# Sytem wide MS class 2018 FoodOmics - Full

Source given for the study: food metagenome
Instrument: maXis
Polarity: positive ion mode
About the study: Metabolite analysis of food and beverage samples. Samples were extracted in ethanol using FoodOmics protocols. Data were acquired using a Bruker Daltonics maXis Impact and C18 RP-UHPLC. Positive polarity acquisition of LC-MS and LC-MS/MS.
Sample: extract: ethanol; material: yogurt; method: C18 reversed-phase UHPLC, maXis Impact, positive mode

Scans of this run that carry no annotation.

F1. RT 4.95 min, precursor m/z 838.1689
245.1241 ... 100 / 340.1754 ... 18 / 342.1959 ... 16
453.2627 ... 19 / 455.2847 ... 19 / 583.3482 ... 40
584.3511 ... 13 / 638.3784 ... 14 / 653.3884 ... 19
827.4630 ... 19

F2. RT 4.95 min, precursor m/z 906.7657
120.0869 ... 10 / 147.0821 ... 8 / 244.1403 ... 42
245.1404 ... 8 / 278.1622 ... 8 / 341.1966 ... 100
342.1996 ... 20 / 395.2448 ... 10 / 593.3306 ... 8
706.4172 ... 10

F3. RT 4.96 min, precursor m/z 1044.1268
245.1237 ... 100 / 341.1956 ... 16 / 342.1954 ... 16
455.2836 ... 16 / 583.3469 ... 48 / 584.3524 ... 14
638.3768 ... 13 / 827.4647 ... 51 / 828.4633 ... 22
1032.6469 ... 14

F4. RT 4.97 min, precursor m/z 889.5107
110.0771 ... 7 / 173.1363 ... 68 / 187.1527 ... 23
201.1322 ... 31 / 215.1489 ... 9 / 217.1276 ... 33
284.1724 ... 14 / 302.1834 ... 19 / 314.1848 ... 100
315.1873 ... 15

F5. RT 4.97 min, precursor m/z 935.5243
120.0866 ... 9 / 147.0832 ... 6 / 244.1395 ... 39
245.1414 ... 6 / 341.1969 ... 100 / 342.2005 ... 20
395.2467 ... 7 / 526.2911 ... 6 / 708.3588 ... 6
821.4486 ... 7

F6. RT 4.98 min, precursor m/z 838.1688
226.1305 ... 20 / 245.1244 ... 100 / 340.1744 ... 28
342.1915 ... 16 / 453.2660 ... 17 / 455.2857 ... 21
583.3474 ... 53 / 584.3533 ... 20 / 653.3875 ... 21
827.4654 ... 21

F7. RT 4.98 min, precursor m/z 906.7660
120.0872 ... 15 / 217.1417 ... 10 / 244.1390 ... 43
245.1240 ... 37 / 314.1833 ... 14 / 340.1757 ... 13
341.1966 ... 100 / 342.1986 ... 28 / 583.3481 ... 13
706.4197 ... 15

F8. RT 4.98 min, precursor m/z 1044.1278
245.1240 ... 100 / 246.1266 ... 18 / 341.1977 ... 41
342.1956 ... 18 / 455.2878 ... 24 / 583.3496 ... 53
638.3763 ... 23 / 827.4680 ... 35 / 828.4696 ... 18
1032.6541 ... 18

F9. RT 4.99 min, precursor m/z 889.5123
173.1366 ... 75 / 187.1530 ... 21 / 201.1331 ... 35
215.1475 ... 11 / 217.1287 ... 32 / 284.1734 ... 16
302.1847 ... 22 / 314.1853 ... 100 / 315.1880 ... 18
363.1932 ... 8

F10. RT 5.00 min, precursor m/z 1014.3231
120.0865 ... 6 / 187.1540 ... 9 / 244.1402 ... 27
245.1401 ... 7 / 296.1730 ... 4 / 341.1971 ... 100
342.2001 ... 25 / 395.2453 ... 6 / 488.2723 ... 5
526.2933 ... 5

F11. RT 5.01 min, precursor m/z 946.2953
295.1523 ... 32 / 323.1872 ... 39 / 341.1989 ... 73
360.2091 ... 42 / 365.2095 ... 100 / 392.2103 ... 80
410.2224 ... 40 / 478.2980 ... 62 / 491.2851 ... 40
727.4280 ... 40

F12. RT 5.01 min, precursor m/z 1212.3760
245.1239 ... 100 / 246.1277 ... 13 / 342.1969 ... 12
455.2849 ... 13 / 583.3508 ... 50 / 584.3538 ... 15
638.3766 ... 9 / 827.4651 ... 22 / 828.4696 ... 8
1032.6533 ... 11
